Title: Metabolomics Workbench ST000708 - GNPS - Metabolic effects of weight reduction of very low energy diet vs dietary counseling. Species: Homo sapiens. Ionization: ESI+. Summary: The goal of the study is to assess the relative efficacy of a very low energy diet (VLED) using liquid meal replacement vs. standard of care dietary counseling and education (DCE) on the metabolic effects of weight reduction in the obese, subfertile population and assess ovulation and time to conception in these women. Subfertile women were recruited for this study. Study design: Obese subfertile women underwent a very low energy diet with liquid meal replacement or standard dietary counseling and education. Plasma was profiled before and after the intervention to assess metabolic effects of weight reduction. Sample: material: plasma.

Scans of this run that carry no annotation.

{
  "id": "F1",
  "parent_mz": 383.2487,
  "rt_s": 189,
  "mzs": [309.215, 322.209, 323.224, 324.226, 341.232, 383.253],
  "intensities": [14, 10, 1000, 13, 13, 223]
}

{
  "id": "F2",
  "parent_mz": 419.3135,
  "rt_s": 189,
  "mzs": [71.087, 127.148, 149.021, 149.044, 275.148, 309.211, 336.162, 383.241, 402.337, 419.319],
  "intensities": [110, 99, 461, 107, 109, 883, 160, 128, 131, 1000]
}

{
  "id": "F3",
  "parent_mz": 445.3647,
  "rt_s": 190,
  "mzs": [307.258, 311.216, 323.231, 324.228, 325.226, 367.273, 385.261, 427.350, 427.364, 445.363],
  "intensities": [136, 39, 159, 70, 235, 42, 33, 80, 92, 1000]
}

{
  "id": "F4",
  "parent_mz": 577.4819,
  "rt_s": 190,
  "mzs": [265.212, 405.366, 413.341, 419.380, 435.341, 449.353, 463.375, 541.465, 559.473, 577.476],
  "intensities": [95, 94, 44, 63, 56, 119, 43, 113, 690, 1000]
}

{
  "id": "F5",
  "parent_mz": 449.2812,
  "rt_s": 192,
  "mzs": [59.068, 104.990, 307.247, 366.212, 367.279, 389.253, 389.271, 413.338, 431.329],
  "intensities": [37, 153, 211, 28, 1000, 436, 133, 78, 40]
}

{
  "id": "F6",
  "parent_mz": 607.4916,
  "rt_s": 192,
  "mzs": [323.225, 323.245, 479.367, 547.224, 547.250, 589.514, 607.488],
  "intensities": [428, 64, 78, 42, 94, 43, 1000]
}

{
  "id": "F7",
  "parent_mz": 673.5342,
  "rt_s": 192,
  "mzs": [329.242, 329.271, 367.273, 367.290, 389.252, 389.280, 613.417, 613.494, 613.519, 673.531],
  "intensities": [1000, 28, 53, 89, 38, 19, 79, 82, 111, 917]
}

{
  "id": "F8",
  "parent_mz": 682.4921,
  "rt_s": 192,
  "mzs": [135.099, 324.184, 327.288, 338.199, 398.236, 430.240, 608.477, 664.477, 664.543, 682.490],
  "intensities": [10, 127, 80, 106, 41, 64, 97, 183, 17, 1000]
}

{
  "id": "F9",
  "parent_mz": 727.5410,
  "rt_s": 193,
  "mzs": [309.208, 323.224, 383.246, 443.267, 607.491, 607.528, 635.508, 667.517, 685.522, 727.536],
  "intensities": [126, 25, 45, 134, 37, 13, 13, 1000, 12, 76]
}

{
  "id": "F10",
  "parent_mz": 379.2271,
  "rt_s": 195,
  "mzs": [196.941, 214.952, 257.001, 258.957, 275.005, 319.020, 338.200, 361.358, 362.330, 379.229],
  "intensities": [253, 919, 300, 370, 243, 310, 1000, 298, 292, 624]
}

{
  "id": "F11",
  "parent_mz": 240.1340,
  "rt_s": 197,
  "mzs": [85.041, 114.027, 127.086, 149.025, 156.074, 180.979, 180.997, 198.097, 198.128, 240.132],
  "intensities": [390, 40, 602, 58, 36, 55, 55, 106, 65, 1000]
}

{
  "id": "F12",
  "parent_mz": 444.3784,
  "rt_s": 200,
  "mzs": [59.063, 185.116, 315.179, 324.227, 384.242, 427.293, 427.305, 427.361, 427.393, 444.382],
  "intensities": [292, 392, 187, 329, 331, 261, 261, 174, 392, 1000]
}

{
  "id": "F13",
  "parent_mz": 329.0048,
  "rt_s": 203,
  "mzs": [80.977, 98.984, 174.993, 176.988, 183.080, 251.003, 252.996, 253.027, 287.906, 329.006],
  "intensities": [42, 1000, 404, 172, 27, 188, 325, 51, 41, 771]
}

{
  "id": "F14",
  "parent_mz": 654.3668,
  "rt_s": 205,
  "mzs": [165.028, 353.190, 525.221, 581.280, 637.336, 654.361],
  "intensities": [12, 45, 14, 107, 1000, 160]
}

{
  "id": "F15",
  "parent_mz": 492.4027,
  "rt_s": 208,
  "mzs": [102.127, 149.027, 251.040, 307.106, 363.172, 391.285, 419.236, 475.299, 475.323, 492.405],
  "intensities": [1000, 88, 94, 212, 430, 143, 307, 361, 101, 583]
}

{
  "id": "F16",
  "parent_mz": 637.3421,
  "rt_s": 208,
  "mzs": [165.023, 353.189, 355.170, 525.174, 525.231, 577.224, 577.381, 581.244, 581.285, 635.296],
  "intensities": [45, 165, 88, 294, 80, 131, 253, 1000, 84, 88]
}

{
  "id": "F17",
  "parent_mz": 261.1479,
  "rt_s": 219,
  "mzs": [98.977, 99.978, 140.005, 141.008, 141.036, 149.136, 159.002, 159.031, 160.036, 201.061],
  "intensities": [1000, 488, 388, 200, 293, 127, 164, 180, 328, 239]
}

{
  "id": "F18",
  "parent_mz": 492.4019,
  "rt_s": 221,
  "mzs": [102.128, 149.022, 251.043, 307.110, 363.174, 391.278, 419.227, 419.274, 475.276, 475.296],
  "intensities": [1000, 110, 95, 150, 381, 100, 173, 48, 75, 220]
}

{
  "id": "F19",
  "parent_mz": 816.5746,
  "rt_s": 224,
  "mzs": [184.073, 185.074, 633.452, 716.492, 757.428, 780.546, 796.035, 798.557, 813.962, 816.567],
  "intensities": [124, 8, 6, 7, 8, 50, 6, 242, 9, 1000]
}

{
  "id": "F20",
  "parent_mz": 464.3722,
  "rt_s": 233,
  "mzs": [74.100, 147.067, 207.030, 343.018, 429.398, 431.081, 431.105, 447.109, 447.137, 464.368],
  "intensities": [599, 90, 145, 997, 112, 433, 168, 839, 256, 1000]
}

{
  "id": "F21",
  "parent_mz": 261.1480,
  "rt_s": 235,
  "mzs": [98.977, 99.978, 140.004, 140.960, 141.005, 158.994, 159.029, 160.003, 160.036, 201.059],
  "intensities": [1000, 321, 196, 151, 310, 217, 316, 199, 239, 175]
}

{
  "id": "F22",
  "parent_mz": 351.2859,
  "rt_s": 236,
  "mzs": [84.082, 85.040, 102.089, 127.086, 196.146, 197.127, 239.142, 267.152, 333.310, 351.288],
  "intensities": [13, 25, 16, 52, 25, 33, 14, 22, 37, 1000]
}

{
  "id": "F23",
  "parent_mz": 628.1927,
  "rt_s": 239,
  "mzs": [223.062, 266.999, 281.049, 341.015, 355.070, 371.101, 429.095, 445.115, 593.428, 628.198],
  "intensities": [254, 207, 212, 270, 938, 1000, 299, 225, 128, 770]
}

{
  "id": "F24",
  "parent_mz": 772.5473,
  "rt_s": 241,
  "mzs": [184.072, 631.493, 754.536, 772.547],
  "intensities": [284, 14, 1000, 971]
}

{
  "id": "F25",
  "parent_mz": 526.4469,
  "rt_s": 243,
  "mzs": [88.112, 227.192, 327.203, 413.237, 459.415, 491.442, 496.760, 509.400, 509.461],
  "intensities": [1000, 19, 327, 26, 55, 386, 115, 146, 58]
}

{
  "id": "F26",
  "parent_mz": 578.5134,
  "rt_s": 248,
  "mzs": [280.235, 293.247, 449.360, 479.375, 525.461, 525.504, 543.473, 543.505, 561.487, 578.507],
  "intensities": [55, 48, 47, 59, 54, 32, 302, 42, 1000, 549]
}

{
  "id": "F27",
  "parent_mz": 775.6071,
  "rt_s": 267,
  "mzs": [184.073, 185.076, 757.556],
  "intensities": [200, 31, 1000]
}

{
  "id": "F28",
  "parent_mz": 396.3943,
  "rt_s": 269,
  "mzs": [59.063, 101.060, 247.196, 295.186, 321.316, 337.199, 338.340, 379.242, 379.308, 396.396],
  "intensities": [907, 62, 65, 62, 113, 57, 1000, 143, 78, 910]
}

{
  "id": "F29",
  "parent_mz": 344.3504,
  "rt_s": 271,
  "mzs": [98.985, 152.062, 174.992, 215.025, 233.030, 251.000, 251.044, 327.007, 327.077, 344.348],
  "intensities": [57, 21, 43, 23, 18, 59, 11, 112, 321, 1000]
}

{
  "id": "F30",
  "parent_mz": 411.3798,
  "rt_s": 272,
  "mzs": [67.058, 81.070, 109.103, 127.112, 267.269, 303.294, 338.341, 338.369, 393.361, 393.399],
  "intensities": [159, 50, 1000, 219, 147, 129, 476, 68, 495, 110]
}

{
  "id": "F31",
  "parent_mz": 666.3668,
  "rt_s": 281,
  "mzs": [215.142, 223.056, 271.210, 377.090, 453.126, 453.146, 509.188, 565.242, 621.309, 666.366],
  "intensities": [12, 14, 12, 11, 23, 13, 102, 80, 868, 1000]
}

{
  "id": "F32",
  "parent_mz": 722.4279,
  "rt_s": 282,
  "mzs": [102.128, 335.179, 433.151, 453.125, 509.187, 565.245, 621.309, 720.129, 722.426],
  "intensities": [176, 10, 7, 10, 43, 27, 570, 8, 1000]
}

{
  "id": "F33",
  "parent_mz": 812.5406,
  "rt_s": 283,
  "mzs": [184.073, 643.282, 643.312, 644.276, 752.416, 780.506, 780.551, 794.569, 809.967, 812.545],
  "intensities": [132, 21, 16, 13, 7, 9, 10, 214, 9, 1000]
}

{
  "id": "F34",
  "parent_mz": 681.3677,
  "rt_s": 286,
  "mzs": [215.144, 223.052, 271.206, 279.115, 335.178, 453.123, 509.185, 565.248, 621.309, 681.371],
  "intensities": [17, 38, 41, 51, 75, 82, 309, 290, 1000, 61]
}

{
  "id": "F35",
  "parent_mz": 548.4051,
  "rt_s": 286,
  "mzs": [313.238, 376.393, 394.406, 513.410, 530.390, 530.415, 530.456, 531.333, 548.408],
  "intensities": [9, 207, 201, 18, 120, 18, 24, 18, 1000]
}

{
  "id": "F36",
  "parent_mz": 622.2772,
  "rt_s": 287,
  "mzs": [223.051, 279.112, 335.178, 336.179, 453.121, 454.125, 509.185, 510.188, 565.248, 566.251],
  "intensities": [164, 134, 126, 156, 133, 252, 341, 1000, 139, 843]
}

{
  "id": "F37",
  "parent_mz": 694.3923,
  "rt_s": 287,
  "mzs": [74.099, 279.107, 453.099, 509.187, 565.240, 579.534, 621.304, 621.352, 634.385, 694.396],
  "intensities": [73, 19, 14, 81, 37, 149, 212, 21, 25, 1000]
}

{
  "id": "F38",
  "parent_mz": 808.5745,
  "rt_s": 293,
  "mzs": [184.073, 625.483, 625.522, 749.510, 780.562, 790.572, 790.644, 808.580],
  "intensities": [152, 5, 18, 41, 11, 413, 7, 1000]
}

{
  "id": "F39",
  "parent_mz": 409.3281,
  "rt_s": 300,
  "mzs": [149.023, 150.026, 163.072, 165.091, 167.034, 280.163, 349.262, 391.326, 392.288, 409.331],
  "intensities": [921, 449, 79, 107, 83, 103, 82, 92, 722, 1000]
}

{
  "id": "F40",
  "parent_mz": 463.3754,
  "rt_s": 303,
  "mzs": [177.089, 319.260, 342.020, 403.351, 417.357, 427.347, 430.078, 445.367, 445.415, 446.123],
  "intensities": [475, 134, 225, 395, 172, 174, 408, 1000, 178, 500]
}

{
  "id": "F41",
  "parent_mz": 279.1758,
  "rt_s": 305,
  "mzs": [98.976, 121.030, 149.023, 158.996, 159.033, 173.050, 201.046, 205.085, 219.052, 219.089],
  "intensities": [739, 35, 1000, 201, 416, 41, 396, 81, 101, 86]
}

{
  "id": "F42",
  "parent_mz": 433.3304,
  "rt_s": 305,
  "mzs": [57.073, 71.088, 85.103, 127.147, 141.155, 149.023, 275.160, 289.181, 307.217, 433.336],
  "intensities": [60, 204, 238, 115, 53, 555, 70, 63, 52, 1000]
}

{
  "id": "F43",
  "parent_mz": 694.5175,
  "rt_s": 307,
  "mzs": [280.260, 448.775, 474.464, 475.462, 492.475, 579.532, 654.414, 664.982, 692.319, 694.517],
  "intensities": [21, 26, 100, 32, 113, 44, 37, 78, 17, 1000]
}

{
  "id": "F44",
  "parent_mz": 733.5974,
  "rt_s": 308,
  "mzs": [184.072, 592.503, 657.531, 675.543, 715.556, 733.588],
  "intensities": [445, 10, 13, 1000, 11, 634]
}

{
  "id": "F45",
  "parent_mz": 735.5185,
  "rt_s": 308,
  "mzs": [184.072, 514.454, 552.476, 638.425, 638.458, 676.476, 677.542, 697.522, 705.508, 735.524],
  "intensities": [71, 145, 80, 64, 135, 121, 157, 394, 157, 1000]
}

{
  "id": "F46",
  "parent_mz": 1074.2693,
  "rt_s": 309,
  "mzs": [514.446, 638.454, 697.525, 698.524, 699.537, 723.557, 776.461, 776.493, 1054.612, 1074.276],
  "intensities": [67, 68, 747, 95, 44, 53, 55, 48, 32, 1000]
}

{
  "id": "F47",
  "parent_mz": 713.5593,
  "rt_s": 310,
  "mzs": [162.954, 184.071, 444.226, 503.303, 530.433, 654.424, 654.470, 696.497, 697.525, 713.554],
  "intensities": [23, 405, 28, 51, 64, 361, 34, 22, 30, 1000]
}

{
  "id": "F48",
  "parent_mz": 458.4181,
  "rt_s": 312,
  "mzs": [98.096, 156.135, 174.148, 325.312, 358.313, 398.294, 409.383, 423.377, 441.395, 458.419],
  "intensities": [12, 18, 108, 116, 8, 7, 7, 14, 10, 1000]
}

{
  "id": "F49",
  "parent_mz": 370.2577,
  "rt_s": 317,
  "mzs": [118.920, 136.932, 162.945, 222.017, 239.134, 262.255, 262.295, 269.147, 361.253, 370.258],
  "intensities": [64, 24, 331, 117, 24, 87, 25, 76, 336, 1000]
}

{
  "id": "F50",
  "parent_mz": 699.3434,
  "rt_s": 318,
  "mzs": [184.072, 516.466, 516.496, 640.455, 640.475, 640.509],
  "intensities": [724, 772, 147, 1000, 158, 327]
}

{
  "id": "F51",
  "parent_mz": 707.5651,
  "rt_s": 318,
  "mzs": [184.071, 474.467, 494.479, 494.505, 500.481, 518.481, 524.498, 648.493, 705.361, 707.562],
  "intensities": [8, 8, 10, 13, 21, 15, 132, 229, 9, 1000]
}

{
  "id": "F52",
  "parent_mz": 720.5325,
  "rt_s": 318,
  "mzs": [184.071, 280.262, 500.481, 518.490, 636.395, 680.430, 690.995, 691.508, 718.235, 720.530],
  "intensities": [16, 17, 76, 94, 21, 31, 81, 27, 18, 1000]
}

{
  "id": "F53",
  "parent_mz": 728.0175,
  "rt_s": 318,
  "mzs": [184.073, 280.269, 430.720, 469.252, 469.289, 500.497, 500.519, 518.484, 651.373, 728.013],
  "intensities": [76, 51, 25, 20, 33, 44, 40, 90, 23, 1000]
}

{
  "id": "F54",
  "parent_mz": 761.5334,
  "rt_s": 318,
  "mzs": [184.073, 219.174, 444.227, 632.330, 664.471, 688.396, 703.573, 723.539, 731.518, 761.535],
  "intensities": [282, 914, 254, 243, 354, 284, 401, 1000, 605, 965]
}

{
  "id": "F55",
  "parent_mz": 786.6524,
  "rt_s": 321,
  "mzs": [184.074, 325.271, 540.463, 575.498, 600.513, 664.470, 666.528, 723.530, 724.544, 768.582],
  "intensities": [1000, 76, 101, 120, 150, 92, 79, 265, 270, 964]
}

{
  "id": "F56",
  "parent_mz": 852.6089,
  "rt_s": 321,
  "mzs": [184.073, 185.076, 575.500, 624.500, 669.533, 793.518, 834.593, 852.606],
  "intensities": [167, 10, 16, 12, 15, 24, 910, 1000]
}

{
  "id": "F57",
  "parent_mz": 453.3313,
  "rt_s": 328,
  "mzs": [187.035, 187.059, 352.176, 435.377, 453.335],
  "intensities": [248, 5, 7, 60, 1000]
}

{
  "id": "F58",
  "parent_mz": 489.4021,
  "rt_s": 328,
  "mzs": [59.063, 59.077, 360.197, 431.358, 472.340, 487.861, 489.403],
  "intensities": [189, 31, 26, 84, 44, 45, 1000]
}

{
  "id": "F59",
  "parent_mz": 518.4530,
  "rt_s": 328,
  "mzs": [88.112, 167.073, 193.084, 262.262, 431.351, 518.456],
  "intensities": [362, 33, 18, 42, 378, 1000]
}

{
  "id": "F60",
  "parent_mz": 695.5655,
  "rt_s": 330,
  "mzs": [482.493, 488.483, 506.490, 512.498, 580.535, 580.556, 634.466, 636.298, 636.492, 695.567],
  "intensities": [17, 16, 9, 155, 7, 8, 10, 10, 237, 1000]
}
